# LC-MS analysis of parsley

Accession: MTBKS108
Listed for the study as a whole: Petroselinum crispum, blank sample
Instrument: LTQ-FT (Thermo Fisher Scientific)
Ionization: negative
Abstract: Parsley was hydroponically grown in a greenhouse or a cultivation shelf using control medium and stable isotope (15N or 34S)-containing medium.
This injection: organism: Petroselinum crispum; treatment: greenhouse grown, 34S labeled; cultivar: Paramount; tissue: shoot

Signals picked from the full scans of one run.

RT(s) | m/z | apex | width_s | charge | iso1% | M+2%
2687 | 783.366 | 2.5e4 | 19 | 1 | 35 | -
2687 | 609.220 | 2.4e4 | 19 | 1 | 30 | -
2687 | 923.247 | 2.0e4 | 17 | - | - | -
2689 | 441.235 | 9.7e4 | 16 | 1 | 20 | -
2689 | 651.157 | 2.9e4 | 16 | 1 | 26 | -
2689 | 663.288 | 2.1e4 | 16 | 1 | 26 | -
2689 | 975.430 | 1.8e4 | 12 | 1 | 52 | -
2691 | 835.361 | 5.3e4 | 16 | 1 | 35 | 10
2691 | 587.199 | 5.2e4 | 15 | 1 | 20 | -
2691 | 1093.363 | 3.5e4 | 14 | 1 | 47 | 24
2691 | 419.193 | 3.3e4 | 24 | 1 | 25 | -
2691 | 549.220 | 2.6e4 | 18 | 1 | 25 | -
2691 | 463.089 | 2.3e4 | 23 | 1 | 22 | -
2691 | 855.388 | 2.2e4 | 18 | 1 | 54 | -
2691 | 1351.365 | 2.0e4 | 11 | 1 | 65 | -
2691 | 631.189 | 1.8e4 | 19 | 1 | 30 | -
2691 | 650.020 | 1.6e4 | 12 | - | - | -
2694 | 417.177 | 6.8e4 | 28 | 1 | 16 | -
2694 | 631.225 | 6.6e4 | 15 | 1 | 28 | -
2694 | 877.299 | 3.0e4 | 15 | 1 | 55 | -
2694 | 841.408 | 2.8e4 | 31 | 1 | 50 | -
2694 | 738.188 | 2.6e4 | 15 | 1 | 29 | -
2694 | 587.235 | 2.5e4 | 15 | 1 | 27 | -
2694 | 369.120 | 2.2e4 | 17 | - | - | -
2694 | 429.177 | 2.1e4 | 13 | 1 | 27 | -
2694 | 675.162 | 2.0e4 | 15 | 1 | 29 | -
2694 | 475.183 | 1.9e4 | 17 | - | - | -
2696 | 881.403 | 3.4e4 | 14 | 1 | 40 | -
2696 | 1203.379 | 3.3e4 | 13 | 1 | 69 | 28
2696 | 1245.317 | 1.6e4 | 10 | 1 | 42 | -
2698 | 680.146 | 8.5e4 | 14 | 1 | 29 | 7
2698 | 463.219 | 7.2e4 | 14 | 1 | 22 | -
2698 | 623.141 | 5.5e4 | 12 | 1 | 31 | -
2698 | 683.183 | 4.5e4 | 14 | 1 | 33 | -
2698 | 729.392 | 2.6e4 | 31 | 1 | 28 | -
2700 | 559.168 | 7.6e4 | 18 | 1 | 25 | -
2700 | 943.403 | 5.3e4 | 21 | 1 | 41 | -
2700 | 678.150 | 4.9e4 | 14 | 1 | 35 | -
2700 | 727.303 | 4.8e4 | 14 | 1 | 36 | -
2700 | 1179.437 | 3.2e4 | 12 | 1 | 55 | 23
2700 | 477.198 | 2.6e4 | 30 | 1 | 29 | -
2702 | 687.214 | 7.0e4 | 14 | 1 | 28 | -
2702 | 963.372 | 3.6e4 | 14 | 1 | 45 | -
2702 | 581.627 | 2.3e4 | 6 | - | - | -
2702 | 597.313 | 2.0e4 | 14 | 1 | 35 | -
2702 | 650.053 | 2.0e4 | 8 | - | - | -
2702 | 1107.415 | 1.9e4 | 10 | - | - | -
2702 | 613.936 | 1.7e4 | 12 | - | - | -
2702 | 917.368 | 1.7e4 | 12 | 1 | 37 | -
2704 | 891.424 | 5.0e4 | 12 | 1 | 49 | -
2704 | 1053.514 | 4.7e4 | 10 | 1 | 44 | 9
2704 | 566.246 | 4.5e4 | 14 | 1 | 23 | -
2704 | 539.227 | 3.3e4 | 14 | 1 | 27 | 32
2704 | 613.178 | 1.8e4 | 22 | - | - | -
2706 | 935.413 | 4.2e4 | 14 | 1 | 42 | -
2706 | 465.271 | 3.5e4 | 20 | 1 | 24 | -
2706 | 1315.452 | 2.1e4 | 10 | 1 | 62 | -
2708 | 589.251 | 5.9e4 | 14 | 1 | 31 | -
2708 | 919.420 | 5.6e4 | 14 | 1 | 43 | -
2708 | 603.194 | 4.0e4 | 14 | 1 | 30 | -
2708 | 923.247 | 2.5e4 | 14 | 1 | 45 | -
2708 | 526.213 | 2.1e4 | 41 | - | - | -
2708 | 1007.435 | 1.9e4 | 12 | 1 | 53 | -
2708 | 613.911 | 1.8e4 | 27 | - | - | -
2708 | 549.244 | 1.7e4 | 12 | 1 | 53 | -
2708 | 480.456 | 1.6e4 | 23 | - | - | -
2710 | 589.290 | 5.8e4 | 14 | 1 | 23 | -
2710 | 769.387 | 2.7e4 | 40 | 1 | 40 | -
2710 | 507.209 | 2.0e4 | 24 | - | - | -
2710 | 975.465 | 1.9e4 | 16 | - | - | -
2710 | 875.356 | 1.8e4 | 16 | 1 | 48 | -
2710 | 747.272 | 1.6e4 | 16 | 1 | 39 | -
2710 | 991.440 | 1.6e4 | 12 | 1 | 52 | -
2712 | 733.220 | 7.5e4 | 12 | 1 | 31 | -
2712 | 665.343 | 5.5e4 | 12 | 1 | 24 | -
2712 | 977.445 | 3.6e4 | 20 | 1 | 48 | 12
2712 | 371.172 | 3.2e4 | 16 | 1 | 24 | -
2712 | 669.241 | 3.0e4 | 12 | 1 | 32 | -
2712 | 727.376 | 2.2e4 | 14 | 1 | 29 | -
2714 | 629.173 | 7.6e4 | 16 | 1 | 28 | -
2714 | 585.183 | 3.6e4 | 14 | 1 | 22 | -
2714 | 415.161 | 2.5e4 | 18 | - | - | -
2714 | 771.403 | 1.8e4 | 18 | 1 | 37 | -
2714 | 661.272 | 1.7e4 | 14 | 1 | 35 | -
2714 | 579.136 | 1.6e4 | 18 | 1 | 38 | -
2716 | 675.251 | 2.0e4 | 14 | 1 | 33 | -
2718 | 1017.440 | 6.9e4 | 12 | 1 | 48 | -
2718 | 651.267 | 3.4e4 | 14 | - | - | -
2718 | 735.272 | 1.7e4 | 20 | 1 | 33 | -
2720 | 635.126 | 8.7e4 | 16 | 1 | 31 | 6
2720 | 699.381 | 7.7e4 | 13 | 1 | 29 | -
2720 | 827.298 | 3.5e4 | 10 | 1 | 34 | -
2720 | 883.382 | 3.3e4 | 12 | 1 | 40 | -
2720 | 593.282 | 3.1e4 | 42 | - | - | -
2720 | 485.167 | 3.1e4 | 16 | - | - | -
2720 | 1093.342 | 2.9e4 | 24 | 1 | 61 | -
2720 | 1247.312 | 2.4e4 | 12 | 1 | 70 | -
2720 | 811.361 | 2.1e4 | 14 | 1 | 38 | -
2720 | 813.377 | 2.1e4 | 14 | 1 | 41 | -
2722 | 1019.456 | 8.1e4 | 18 | 1 | 44 | 13
